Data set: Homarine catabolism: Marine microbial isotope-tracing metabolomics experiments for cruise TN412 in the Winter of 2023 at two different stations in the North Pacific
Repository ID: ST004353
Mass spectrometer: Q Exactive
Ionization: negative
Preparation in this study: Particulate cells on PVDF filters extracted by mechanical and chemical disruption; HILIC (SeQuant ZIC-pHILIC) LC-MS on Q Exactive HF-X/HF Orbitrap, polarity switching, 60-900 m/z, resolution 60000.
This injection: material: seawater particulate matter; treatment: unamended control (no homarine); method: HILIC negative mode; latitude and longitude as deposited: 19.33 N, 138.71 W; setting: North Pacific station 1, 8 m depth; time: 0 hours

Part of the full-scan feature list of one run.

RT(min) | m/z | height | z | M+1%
14.66 | 300.980 | 4.7e4 | - | -
14.68 | 116.927 | 9.0e4 | - | -
14.70 | 96.969 | 1.3e5 | - | -
14.70 | 74.993 | 7.5e4 | - | -
14.70 | 226.919 | 2.8e4 | - | -
14.71 | 228.070 | 4.0e4 | - | -
14.71 | 354.878 | 3.7e4 | - | -
14.71 | 339.904 | 3.5e4 | - | -
14.71 | 272.019 | 3.4e4 | - | -
14.73 | 184.937 | 7.2e4 | - | -
14.73 | 74.024 | 3.5e4 | - | -
14.73 | 114.019 | 2.5e4 | - | -
14.75 | 172.970 | 5.7e4 | - | -
14.75 | 154.959 | 4.8e4 | - | -
14.75 | 95.975 | 4.5e4 | - | -
14.75 | 377.983 | 3.4e4 | - | -
14.76 | 224.930 | 3.9e4 | - | -
14.76 | 290.902 | 3.9e4 | - | -
14.76 | 138.940 | 2.2e4 | - | -
14.78 | 106.040 | 2.2e5 | - | -
14.78 | 222.915 | 2.1e5 | - | -
14.78 | 149.008 | 1.0e5 | - | -
14.78 | 109.040 | 8.7e4 | - | -
14.78 | 65.013 | 7.5e4 | - | -
14.78 | 212.017 | 5.6e4 | - | -
14.78 | 91.029 | 5.2e4 | - | -
14.78 | 146.024 | 3.9e4 | - | -
14.78 | 406.902 | 3.4e4 | - | -
14.78 | 135.970 | 3.1e4 | - | -
14.81 | 129.055 | 4.1e4 | - | -
14.81 | 350.870 | 2.9e4 | - | -
14.82 | 223.046 | 6.6e4 | - | -
14.82 | 434.843 | 5.1e4 | - | -
14.82 | 196.935 | 3.6e4 | - | -
14.82 | 312.902 | 3.6e4 | - | -
14.86 | 250.948 | 4.8e4 | - | -
14.86 | 194.952 | 4.2e4 | - | -
14.86 | 376.860 | 3.7e4 | - | -
14.86 | 151.039 | 3.6e4 | - | -
14.86 | 96.987 | 2.8e4 | - | -
14.87 | 120.971 | 6.0e4 | - | -
14.90 | 123.901 | 3.0e4 | - | -
14.92 | 224.906 | 1.4e5 | - | -
14.92 | 72.008 | 3.3e4 | - | -
14.93 | 238.891 | 1.8e5 | - | -
14.93 | 168.980 | 1.4e5 | - | -
14.93 | 143.107 | 1.3e5 | - | -
14.96 | 214.081 | 1.5e5 | - | -
14.96 | 121.028 | 1.1e5 | - | -
14.96 | 61.027 | 9.4e4 | - | -
15.21 | 249.977 | 2.3e5 | - | -
15.32 | 96.909 | 1.8e5 | - | -
15.32 | 61.017 | 1.6e5 | - | -
15.37 | 254.894 | 1.7e5 | - | -
15.42 | 121.028 | 1.6e5 | - | -
15.42 | 184.007 | 1.4e5 | - | -
15.42 | 101.023 | 1.3e5 | - | -
15.42 | 337.906 | 1.2e5 | - | -
15.43 | 83.024 | 1.6e5 | - | -
15.45 | 330.842 | 1.4e5 | - | -
15.47 | 218.905 | 1.6e5 | - | -
15.50 | 61.017 | 1.4e5 | - | -
15.50 | 412.843 | 7.8e4 | - | -
15.51 | 98.966 | 1.3e5 | - | -
15.51 | 141.001 | 1.3e5 | - | -
15.51 | 256.236 | 6.7e4 | - | -
15.51 | 436.803 | 6.3e4 | - | -
15.53 | 470.898 | 7.1e4 | - | -
15.55 | 450.791 | 5.2e4 | - | -
15.56 | 129.055 | 6.0e4 | - | -
15.58 | 434.826 | 1.1e5 | - | -
15.58 | 154.965 | 1.1e5 | - | -
15.58 | 117.091 | 7.4e4 | - | -
15.58 | 71.013 | 5.7e4 | - | -
15.61 | 138.019 | 5.9e4 | - | -
15.63 | 196.885 | 5.2e4 | - | -
15.64 | 114.935 | 3.9e4 | - | -
15.66 | 456.809 | 1.6e5 | - | -
15.66 | 109.040 | 9.1e4 | - | -
15.67 | 205.159 | 1.1e5 | - | -
15.69 | 103.998 | 6.0e4 | - | -
15.69 | 61.005 | 5.8e4 | - | -
15.69 | 78.918 | 4.9e4 | - | -
15.71 | 218.885 | 7.8e4 | - | -
15.71 | 82.960 | 3.3e4 | - | -
15.72 | 612.828 | 5.4e4 | - | -
15.74 | 492.879 | 1.0e5 | - | -
15.74 | 184.976 | 5.8e4 | - | -
15.74 | 576.757 | 5.6e4 | - | -
15.74 | 173.009 | 4.9e4 | - | -
15.74 | 157.011 | 3.9e4 | - | -
15.74 | 308.048 | 3.9e4 | - | -
15.74 | 120.937 | 3.2e4 | - | -
15.77 | 74.993 | 5.6e4 | - | -
15.77 | 88.003 | 4.0e4 | - | -
15.78 | 232.874 | 6.7e4 | - | -
15.78 | 74.024 | 4.0e4 | - | -
15.80 | 358.841 | 1.1e5 | - | -
15.80 | 156.939 | 1.0e5 | - | -
15.80 | 338.854 | 5.8e4 | - | -
15.80 | 149.008 | 5.4e4 | - | -
15.81 | 283.630 | 4.7e4 | - | -
15.81 | 71.013 | 4.6e4 | - | -
15.83 | 112.984 | 7.4e4 | - | -
15.85 | 478.790 | 7.3e4 | - | -
15.85 | 95.951 | 5.0e4 | - | -
15.85 | 113.023 | 4.1e4 | - | -
15.85 | 115.003 | 3.8e4 | - | -
15.86 | 234.916 | 3.3e4 | - | -
15.89 | 120.937 | 4.2e4 | - | -
15.89 | 135.970 | 2.4e4 | - | -
15.91 | 147.008 | 5.9e4 | - | -
15.91 | 212.132 | 5.0e4 | - | -
15.94 | 211.277 | 3.9e4 | - | -
15.96 | 254.857 | 6.5e4 | - | -
15.96 | 176.932 | 5.1e4 | - | -
15.96 | 190.998 | 4.1e4 | - | -
15.97 | 165.019 | 1.6e5 | - | -
15.97 | 61.005 | 6.1e4 | - | -
15.97 | 228.070 | 3.0e4 | - | -
16.00 | 151.039 | 2.5e4 | - | -
16.02 | 238.891 | 1.9e5 | - | -
16.02 | 134.915 | 3.6e4 | - | -
16.02 | 187.024 | 2.7e4 | - | -
16.04 | 152.917 | 1.1e5 | - | -
16.04 | 192.910 | 8.3e4 | - | -
16.04 | 300.866 | 5.9e4 | - | -
16.05 | 260.873 | 1.3e5 | - | -
16.05 | 106.040 | 1.0e5 | - | -
16.05 | 380.823 | 6.0e4 | - | -
16.05 | 205.035 | 5.3e4 | - | -
16.05 | 196.885 | 2.0e4 | - | -
16.07 | 133.013 | 3.4e4 | - | -
16.07 | 294.849 | 3.2e4 | - | -
16.07 | 109.040 | 2.2e4 | - | -
16.07 | 87.019 | 2.2e4 | - | -
16.08 | 102.055 | 3.4e4 | - | -
16.08 | 174.908 | 3.2e4 | - | -
16.10 | 157.086 | 2.3e4 | - | -
16.12 | 161.008 | 6.3e4 | - | -
16.12 | 284.268 | 2.8e4 | - | -
16.16 | 61.027 | 8.5e4 | - | -
16.16 | 146.024 | 5.0e4 | - | -
16.16 | 123.901 | 4.8e4 | - | -
16.16 | 199.170 | 4.3e4 | - | -
16.16 | 283.629 | 3.7e4 | - | -
16.16 | 300.980 | 2.5e4 | - | -
16.18 | 117.018 | 1.7e5 | - | -
16.18 | 136.939 | 5.3e4 | - | -
16.25 | 264.899 | 7.6e4 | - | -
16.25 | 406.903 | 3.9e4 | - | -
16.25 | 174.908 | 3.5e4 | - | -
16.25 | 228.070 | 2.7e4 | - | -
16.26 | 74.993 | 6.4e4 | - | -
16.28 | 86.024 | 4.0e4 | - | -
16.28 | 298.872 | 2.2e4 | - | -
16.29 | 61.027 | 7.7e4 | - | -
16.29 | 386.034 | 5.6e4 | - | -
16.29 | 402.805 | 3.5e4 | - | -
16.29 | 82.960 | 3.3e4 | - | -
16.29 | 396.788 | 2.3e4 | - | -
16.31 | 238.870 | 1.0e5 | - | -
16.31 | 237.871 | 9.1e4 | - | -
16.31 | 98.966 | 7.0e4 | - | -
16.31 | 237.124 | 6.9e4 | - | -
16.31 | 135.970 | 3.0e4 | - | -
16.31 | 370.863 | 2.5e4 | - | -
16.31 | 366.838 | 2.4e4 | - | -
16.33 | 156.894 | 5.0e4 | - | -
16.33 | 139.937 | 2.6e4 | - | -
16.34 | 214.081 | 1.4e5 | - | -
16.34 | 234.872 | 6.3e4 | - | -
16.34 | 160.892 | 6.2e4 | - | -
16.34 | 239.871 | 5.7e4 | - | -
16.34 | 164.895 | 3.1e4 | - | -
16.36 | 240.871 | 1.1e5 | - | -
16.38 | 162.893 | 6.9e4 | - | -
16.38 | 242.873 | 5.2e4 | - | -
16.39 | 236.870 | 5.4e4 | - | -
16.41 | 95.979 | 4.7e4 | - | -
16.41 | 330.871 | 4.4e4 | - | -
16.41 | 294.904 | 3.7e4 | - | -
16.41 | 109.941 | 3.6e4 | - | -
16.42 | 224.906 | 1.4e5 | - | -
16.42 | 122.967 | 1.2e5 | - | -
16.42 | 159.893 | 5.2e4 | - | -
16.42 | 133.013 | 2.8e4 | - | -
16.44 | 98.955 | 1.2e5 | - | -
16.44 | 154.971 | 2.8e4 | - | -
16.46 | 98.965 | 4.9e4 | - | -
16.46 | 115.003 | 3.0e4 | - | -
16.46 | 352.887 | 2.9e4 | - | -
16.46 | 160.964 | 2.3e4 | - | -
16.47 | 83.024 | 1.4e5 | - | -
16.47 | 91.029 | 7.8e4 | - | -
16.47 | 65.013 | 6.9e4 | - | -
16.47 | 262.908 | 3.7e4 | - | -
16.47 | 226.910 | 3.5e4 | - | -
16.47 | 134.915 | 3.1e4 | - | -
16.49 | 72.008 | 2.5e4 | - | -
